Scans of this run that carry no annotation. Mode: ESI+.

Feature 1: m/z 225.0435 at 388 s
92.097   7%;
118.999   7%;
139.138   7%;
151.021   12%;
155.017   7%;
178.962   9%;
189.019   7%;
191.001   56%;
192.000   29%;
192.998   13%;
194.996   7%;
207.031   58%;
208.029   26%;
209.012   45%;
210.012   23%;
211.003   7%;
213.994   8%;
225.043   100%

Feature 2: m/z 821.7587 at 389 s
110.071   55%;
120.081   33%;
129.100   100%;
131.094   25%;
136.075   36%;
155.079   26%;
183.150   26%;
185.090   26%;
201.075   36%;
202.080   28%;
212.100   34%;
226.117   49%;
227.101   34%;
240.097   29%;
261.158   28%;
314.157   25%;
368.197   26%;
390.182   33%

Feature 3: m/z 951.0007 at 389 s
101.072   22%;
120.080   100%;
129.101   24%;
136.076   20%;
186.085   21%;
186.124   28%;
191.116   27%;
201.105   25%;
217.083   31%;
229.099   28%;
341.145   19%;
376.167   39%;
389.181   28%;
400.151   18%;
454.225   19%;
489.250   19%;
588.316   18%;
763.929   18%

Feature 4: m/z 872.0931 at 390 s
102.053   29%;
110.071   25%;
120.081   42%;
129.102   100%;
132.082   23%;
136.074   28%;
201.123   33%;
213.087   30%;
228.131   24%;
232.111   22%;
233.126   28%;
243.140   25%;
257.133   21%;
316.159   24%;
340.187   25%;
382.135   21%;
591.273   26%;
721.347   24%

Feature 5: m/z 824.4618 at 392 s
110.070   44%;
120.080   44%;
129.102   74%;
136.074   100%;
157.133   19%;
159.092   51%;
172.115   21%;
184.110   20%;
185.167   26%;
189.091   23%;
203.107   19%;
209.093   21%;
213.081   24%;
215.139   27%;
240.130   21%;
312.153   19%;
395.192   19%;
398.239   21%

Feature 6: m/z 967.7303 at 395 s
120.080   56%;
129.102   100%;
159.090   22%;
183.113   17%;
187.108   47%;
215.102   28%;
215.136   20%;
228.170   26%;
231.060   22%;
231.168   22%;
233.164   18%;
243.136   18%;
244.091   19%;
261.159   15%;
347.098   16%;
356.230   19%;
357.178   15%;
462.129   14%

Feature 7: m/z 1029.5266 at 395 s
110.071   31%;
120.079   100%;
129.102   52%;
136.075   31%;
159.091   30%;
160.095   20%;
186.120   20%;
201.065   26%;
212.101   24%;
213.088   21%;
217.083   30%;
229.103   25%;
233.165   21%;
341.148   37%;
376.169   28%;
389.179   20%;
898.961   24%;
973.533   22%

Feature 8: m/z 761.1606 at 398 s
110.071   29%;
120.079   51%;
129.102   100%;
136.077   29%;
143.118   20%;
169.132   15%;
172.114   29%;
173.126   20%;
183.148   15%;
201.123   19%;
202.080   15%;
203.106   22%;
215.139   18%;
217.136   30%;
231.101   19%;
240.132   20%;
607.295   16%;
622.016   16%

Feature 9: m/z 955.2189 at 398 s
110.071   25%;
120.080   82%;
129.102   29%;
130.106   21%;
136.074   23%;
159.091   100%;
160.095   28%;
216.100   25%;
217.095   27%;
245.095   51%;
261.157   29%;
299.131   22%;
316.170   35%;
344.165   79%;
345.162   22%;
376.165   21%;
542.230   34%;
661.339   25%

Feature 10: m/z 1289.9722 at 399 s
120.080   58%;
129.102   100%;
138.054   28%;
159.089   34%;
202.083   27%;
213.163   27%;
215.099   50%;
228.173   37%;
233.162   26%;
244.088   24%;
261.157   46%;
285.150   28%;
301.154   27%;
343.207   28%;
390.197   27%;
425.207   29%;
731.376   27%;
890.308   45%

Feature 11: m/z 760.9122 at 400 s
110.071   44%;
120.080   28%;
129.102   100%;
136.075   56%;
159.090   21%;
159.114   22%;
172.115   21%;
187.103   21%;
199.182   23%;
217.083   22%;
217.136   67%;
231.096   26%;
240.134   22%;
245.129   29%;
269.160   23%;
299.169   21%;
566.296   21%;
644.000   33%

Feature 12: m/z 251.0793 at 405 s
102.999   10%;
115.960   8%;
121.010   8%;
121.033   13%;
130.009   10%;
139.017   10%;
148.969   8%;
149.026   100%;
151.032   7%;
156.996   11%;
184.994   10%;
186.010   15%;
195.015   17%;
203.005   9%;
207.032   9%;
211.028   8%;
225.054   9%;
238.983   9%

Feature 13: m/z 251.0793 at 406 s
102.996   13%;
121.028   14%;
124.089   9%;
130.013   19%;
139.018   22%;
148.969   21%;
149.026   100%;
149.065   9%;
150.028   32%;
163.004   9%;
164.988   10%;
179.996   10%;
186.012   12%;
195.016   19%;
203.001   12%;
204.024   15%;
221.957   9%;
225.047   14%

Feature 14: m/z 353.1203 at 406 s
93.992   9%;
112.001   8%;
121.006   12%;
130.013   10%;
132.104   10%;
139.017   15%;
149.026   31%;
167.998   17%;
177.006   14%;
181.018   7%;
186.010   35%;
195.015   100%;
204.021   57%;
205.035   10%;
209.032   7%;
223.048   15%;
243.058   14%;
269.038   12%

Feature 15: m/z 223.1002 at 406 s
121.031   11%;
149.026   100%;
150.029   10%;
151.031   2%

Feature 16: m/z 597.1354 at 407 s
102.993   6%;
149.027   8%;
207.032   8%;
207.049   5%;
225.050   10%;
233.014   7%;
251.025   16%;
269.037   21%;
270.040   8%;
281.054   62%;
282.056   8%;
299.065   100%;
300.069   21%;
317.073   51%;
318.083   12%;
355.237   5%;
375.046   10%;
393.052   14%

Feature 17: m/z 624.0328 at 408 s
331.952   2%;
393.970   3%;
413.977   2%;
415.973   2%;
455.986   3%;
475.993   3%;
477.989   5%;
540.005   13%;
558.015   4%;
622.030   100%;
624.032   2%

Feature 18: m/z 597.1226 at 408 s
110.039   11%;
110.071   13%;
129.103   13%;
152.059   9%;
155.029   9%;
181.971   8%;
207.035   11%;
225.043   14%;
233.012   14%;
243.054   13%;
251.021   20%;
281.050   21%;
282.051   12%;
288.160   10%;
299.060   100%;
317.070   26%;
375.033   10%;
393.042   11%

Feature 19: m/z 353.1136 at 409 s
121.008   22%;
130.010   21%;
132.102   16%;
149.022   100%;
150.026   22%;
162.142   17%;
177.048   23%;
186.012   17%;
186.935   16%;
195.015   38%;
204.016   44%;
207.029   24%;
223.007   16%;
224.993   22%;
250.106   16%;
251.064   16%;
254.019   16%;
256.928   22%

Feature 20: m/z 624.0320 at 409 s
393.970   3%;
413.976   2%;
415.972   2%;
455.986   3%;
475.991   3%;
477.989   5%;
540.005   13%;
558.015   4%;
622.030   100%;
624.033   2%

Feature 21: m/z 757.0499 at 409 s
110.072   100%;
120.080   79%;
129.102   90%;
136.075   59%;
141.102   22%;
159.091   33%;
166.060   25%;
169.096   26%;
171.112   21%;
185.091   19%;
185.164   17%;
186.123   22%;
209.101   25%;
213.087   22%;
237.135   29%;
238.118   19%;
284.124   17%;
298.141   20%

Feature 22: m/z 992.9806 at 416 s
110.073   41%;
120.080   65%;
129.064   32%;
129.101   47%;
136.077   32%;
148.059   32%;
159.092   55%;
173.128   34%;
217.080   54%;
217.132   42%;
245.099   100%;
262.102   88%;
373.127   54%;
390.205   34%;
391.146   64%;
542.232   47%;
584.301   36%;
741.379   42%

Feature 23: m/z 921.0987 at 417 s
120.080   49%;
129.101   56%;
130.051   22%;
136.075   36%;
147.077   100%;
159.091   36%;
160.095   18%;
187.140   18%;
203.121   19%;
215.137   21%;
217.136   26%;
245.096   49%;
246.097   19%;
246.143   54%;
293.112   20%;
344.162   25%;
542.222   19%;
774.431   18%

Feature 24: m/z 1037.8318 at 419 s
104.052   29%;
120.081   23%;
130.064   15%;
147.113   13%;
159.091   24%;
203.121   13%;
217.081   13%;
217.100   15%;
245.095   100%;
246.100   16%;
246.177   14%;
316.167   16%;
344.162   36%;
345.162   17%;
413.185   16%;
475.291   15%;
560.231   13%;
1037.822   26%

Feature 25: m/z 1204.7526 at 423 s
102.054   27%;
120.079   58%;
129.102   86%;
199.105   36%;
212.139   26%;
215.132   28%;
227.101   27%;
229.081   40%;
235.109   32%;
240.143   27%;
244.091   98%;
244.127   27%;
246.107   56%;
263.100   26%;
357.140   100%;
357.173   36%;
442.227   31%;
470.223   41%

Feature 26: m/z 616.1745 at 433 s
91.055   3%;
111.073   3%;
176.927   4%;
187.117   3%;
286.950   3%;
292.902   3%;
354.126   3%;
354.874   3%;
413.087   4%;
456.771   4%;
495.164   3%;
539.995   6%;
543.152   3%;
557.164   56%;
558.163   19%;
559.171   9%;
614.176   9%;
616.174   100%

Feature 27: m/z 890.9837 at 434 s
110.069   45%;
120.080   70%;
121.085   31%;
129.102   100%;
130.063   27%;
136.076   69%;
155.081   30%;
159.090   44%;
169.094   29%;
171.114   31%;
183.149   30%;
185.163   34%;
187.112   40%;
213.161   55%;
215.136   36%;
229.144   29%;
244.133   30%;
284.131   27%

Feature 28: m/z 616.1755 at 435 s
498.149   3%;
499.156   1%;
555.166   3%;
556.173   1%;
557.162   44%;
558.164   16%;
559.168   3%;
560.170   1%;
614.183   6%;
616.176   100%

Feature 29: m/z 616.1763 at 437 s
498.148   3%;
499.150   1%;
543.146   1%;
555.165   4%;
556.169   1%;
557.162   41%;
558.165   15%;
559.167   3%;
614.179   7%;
616.176   100%

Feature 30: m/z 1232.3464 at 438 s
120.080   12%;
129.103   13%;
204.090   8%;
230.111   12%;
312.060   8%;
498.150   8%;
571.175   32%;
572.182   14%;
597.161   11%;
599.167   8%;
613.172   18%;
615.167   100%;
616.171   95%;
617.169   17%;
618.171   9%;
1103.401   8%;
1229.342   11%;
1232.344   36%

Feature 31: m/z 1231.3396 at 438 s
110.072   10%;
120.080   25%;
141.099   9%;
215.137   8%;
570.161   8%;
571.179   26%;
572.175   9%;
597.154   9%;
597.188   8%;
613.177   15%;
615.166   100%;
615.243   8%;
616.172   81%;
617.173   16%;
683.952   8%;
984.286   9%;
1229.339   11%;
1231.346   39%

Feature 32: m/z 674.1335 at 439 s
129.102   22%;
159.092   14%;
260.141   11%;
499.766   14%;
521.133   22%;
522.133   10%;
555.163   12%;
557.164   14%;
558.159   10%;
594.160   17%;
602.290   12%;
616.175   100%;
617.177   51%;
617.272   10%;
638.156   12%;
654.168   17%;
656.162   16%;
657.165   18%

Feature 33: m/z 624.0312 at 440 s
393.970   3%;
413.976   2%;
455.986   3%;
475.992   3%;
477.989   5%;
540.005   14%;
558.014   5%;
622.029   100%;
624.030   2%

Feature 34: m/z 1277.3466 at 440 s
101.072   16%;
120.079   28%;
129.102   29%;
136.058   15%;
152.053   17%;
201.120   16%;
209.154   14%;
329.143   17%;
506.065   15%;
571.171   36%;
615.168   100%;
616.172   66%;
617.178   24%;
631.835   15%;
1230.357   20%;
1231.348   41%;
1232.336   49%;
1233.347   18%

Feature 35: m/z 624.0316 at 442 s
393.969   3%;
413.976   2%;
415.971   2%;
455.987   3%;
475.993   3%;
477.988   5%;
540.005   12%;
558.015   4%;
622.029   100%;
624.032   2%

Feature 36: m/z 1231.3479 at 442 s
120.080   11%;
136.075   23%;
159.093   12%;
186.074   12%;
222.107   11%;
252.145   12%;
346.211   14%;
389.184   10%;
571.171   21%;
572.175   11%;
613.182   9%;
614.171   9%;
615.167   100%;
616.171   61%;
617.173   13%;
952.542   11%;
1152.594   12%;
1231.339   30%

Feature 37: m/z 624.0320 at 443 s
393.970   3%;
413.976   2%;
455.986   3%;
475.993   3%;
477.989   5%;
540.005   12%;
558.014   5%;
622.029   100%;
624.032   3%

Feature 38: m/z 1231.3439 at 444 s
110.068   16%;
138.055   21%;
228.136   16%;
498.157   13%;
503.773   12%;
572.179   22%;
597.147   13%;
601.251   14%;
613.168   15%;
615.162   100%;
616.168   45%;
617.180   31%;
621.971   13%;
745.963   13%;
1221.851   16%;
1227.911   15%;
1229.341   14%;
1231.342   37%

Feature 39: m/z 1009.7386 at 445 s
120.081   94%;
129.102   92%;
136.076   100%;
157.132   43%;
183.149   60%;
204.133   60%;
211.143   60%;
221.125   54%;
242.147   52%;
244.092   74%;
286.123   42%;
315.129   80%;
326.169   75%;
428.213   40%;
429.178   39%;
454.229   37%;
631.337   51%;
794.402   68%

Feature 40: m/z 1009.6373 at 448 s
120.081   90%;
129.102   51%;
136.076   100%;
183.148   49%;
204.133   53%;
217.064   32%;
242.149   46%;
244.092   57%;
284.197   31%;
314.117   53%;
315.129   55%;
326.169   67%;
407.156   27%;
428.212   23%;
454.227   35%;
631.340   23%;
794.400   48%;
907.491   51%

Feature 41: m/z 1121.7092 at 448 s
120.080   97%;
129.103   63%;
136.075   69%;
183.148   71%;
204.134   76%;
217.063   63%;
244.095   74%;
314.116   73%;
315.127   55%;
326.169   100%;
454.228   58%;
631.339   48%;
794.401   77%;
795.404   40%;
907.486   49%;
908.486   41%;
1020.574   40%;
1091.610   51%

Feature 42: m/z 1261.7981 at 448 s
129.102   30%;
183.148   35%;
204.133   60%;
314.115   61%;
315.128   31%;
317.217   27%;
326.171   100%;
388.253   35%;
454.229   46%;
525.266   28%;
631.339   29%;
741.322   52%;
794.401   61%;
795.405   38%;
907.486   35%;
1020.573   37%;
1021.565   27%;
1091.604   38%

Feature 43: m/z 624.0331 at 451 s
393.969   3%;
413.974   2%;
415.973   2%;
455.986   3%;
475.992   3%;
477.988   5%;
540.005   13%;
558.015   5%;
622.029   100%;
624.032   2%

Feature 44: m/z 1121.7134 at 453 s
120.081   77%;
136.075   71%;
183.149   39%;
185.128   29%;
204.133   57%;
244.094   37%;
284.199   27%;
313.184   27%;
314.117   46%;
315.128   55%;
326.171   100%;
429.180   26%;
454.228   45%;
525.264   37%;
631.336   39%;
794.400   49%;
1020.572   31%;
1021.572   28%

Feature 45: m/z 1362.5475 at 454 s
120.081   16%;
272.171   24%;
284.069   27%;
302.080   62%;
320.091   48%;
415.163   56%;
416.165   17%;
433.174   48%;
484.250   100%;
485.253   28%;
562.217   30%;
587.258   17%;
644.280   43%;
645.282   16%;
761.311   32%;
762.314   13%;
772.339   25%;
919.405   14%

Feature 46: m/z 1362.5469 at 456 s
120.081   18%;
185.127   12%;
272.170   20%;
284.070   23%;
302.080   65%;
320.091   41%;
415.164   54%;
416.168   12%;
433.173   51%;
484.250   100%;
485.253   29%;
562.217   30%;
587.258   14%;
644.279   38%;
645.284   15%;
690.274   12%;
761.311   29%;
772.338   21%

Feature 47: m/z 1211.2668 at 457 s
120.081   41%;
240.097   24%;
258.108   21%;
272.171   23%;
284.069   35%;
302.079   91%;
311.134   18%;
320.089   54%;
415.164   68%;
433.173   58%;
484.250   100%;
485.253   21%;
562.216   34%;
587.259   20%;
644.279   58%;
645.278   21%;
761.311   27%;
772.339   24%

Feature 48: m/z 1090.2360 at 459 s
120.081   67%;
136.076   26%;
157.133   25%;
173.128   26%;
185.128   34%;
240.098   40%;
258.108   27%;
272.171   30%;
284.070   41%;
284.197   25%;
302.079   100%;
320.089   60%;
415.164   61%;
433.174   50%;
484.248   73%;
562.215   42%;
644.281   79%;
772.336   37%

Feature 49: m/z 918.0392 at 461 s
120.080   81%;
129.101   100%;
136.076   57%;
157.132   28%;
159.091   24%;
171.112   28%;
172.111   31%;
183.148   38%;
201.118   27%;
217.139   48%;
262.115   27%;
268.160   24%;
286.123   25%;
315.158   25%;
326.166   31%;
343.192   32%;
631.335   27%;
794.403   28%

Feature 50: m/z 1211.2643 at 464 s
120.081   23%;
136.075   16%;
146.027   16%;
256.163   14%;
258.108   16%;
272.172   22%;
284.068   33%;
302.078   100%;
320.088   33%;
415.162   49%;
433.173   43%;
484.250   63%;
562.215   25%;
587.262   13%;
644.279   31%;
645.279   19%;
761.312   20%;
772.340   13%

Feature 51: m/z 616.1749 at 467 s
135.084   4%;
306.175   4%;
331.961   4%;
423.838   5%;
438.748   5%;
441.438   4%;
498.152   4%;
539.995   8%;
543.136   4%;
543.161   6%;
547.300   4%;
555.158   5%;
557.159   56%;
558.161   26%;
558.224   4%;
559.162   8%;
614.181   8%;
616.173   100%

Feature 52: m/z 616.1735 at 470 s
97.993   5%;
204.974   5%;
227.042   5%;
334.011   5%;
337.833   7%;
344.257   5%;
393.916   5%;
414.960   5%;
437.199   6%;
438.194   5%;
465.333   5%;
498.155   5%;
540.017   7%;
557.161   61%;
558.167   9%;
559.162   9%;
614.178   5%;
616.175   100%

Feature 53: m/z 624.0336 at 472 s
393.970   3%;
455.987   2%;
475.993   3%;
477.989   5%;
540.006   12%;
558.015   4%;
622.030   100%

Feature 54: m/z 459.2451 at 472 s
100.023   9%;
104.063   10%;
107.083   11%;
119.084   15%;
136.086   10%;
136.927   10%;
181.061   10%;
187.028   9%;
196.906   9%;
197.056   10%;
214.217   12%;
267.915   10%;
324.323   21%;
339.239   10%;
342.419   12%;
343.129   10%;
401.327   12%;
459.246   100%

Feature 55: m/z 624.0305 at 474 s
393.970   3%;
413.976   3%;
415.972   2%;
455.985   3%;
475.992   3%;
477.987   5%;
540.005   14%;
541.007   2%;
558.016   4%;
622.029   100%;
624.032   3%

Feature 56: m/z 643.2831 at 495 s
109.104   13%;
129.058   13%;
161.129   24%;
189.159   14%;
212.995   12%;
256.990   13%;
283.019   100%;
283.074   27%;
284.015   27%;
335.160   13%;
361.274   28%;
385.290   14%;
455.998   13%;
463.234   15%;
493.092   18%;
568.294   15%;
602.020   13%;
643.285   25%

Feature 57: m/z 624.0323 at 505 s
331.953   2%;
393.970   4%;
413.976   2%;
455.988   2%;
475.992   3%;
477.988   5%;
540.005   11%;
558.016   4%;
622.029   100%;
624.031   2%

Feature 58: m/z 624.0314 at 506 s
331.954   2%;
393.971   3%;
413.976   2%;
455.986   3%;
475.991   3%;
477.989   5%;
540.005   11%;
558.015   5%;
622.029   100%;
624.031   2%

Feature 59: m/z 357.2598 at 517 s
97.992   5%;
120.934   4%;
128.050   4%;
137.061   6%;
167.010   5%;
183.021   4%;
184.076   4%;
193.866   6%;
212.977   4%;
214.969   4%;
216.072   4%;
247.119   5%;
255.243   4%;
291.161   4%;
313.199   4%;
355.148   4%;
355.290   4%;
357.258   100%

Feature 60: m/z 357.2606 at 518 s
50.024   6%;
136.063   7%;
136.943   5%;
139.019   6%;
140.980   5%;
167.054   6%;
177.023   11%;
178.892   5%;
178.929   5%;
184.951   5%;
225.049   6%;
262.964   5%;
276.141   6%;
276.200   6%;
287.152   5%;
296.196   5%;
321.902   6%;
357.259   100%

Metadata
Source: Homo sapiens
Acquired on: maXis
Sample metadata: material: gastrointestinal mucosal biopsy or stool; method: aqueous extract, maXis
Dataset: Human dataset
Repository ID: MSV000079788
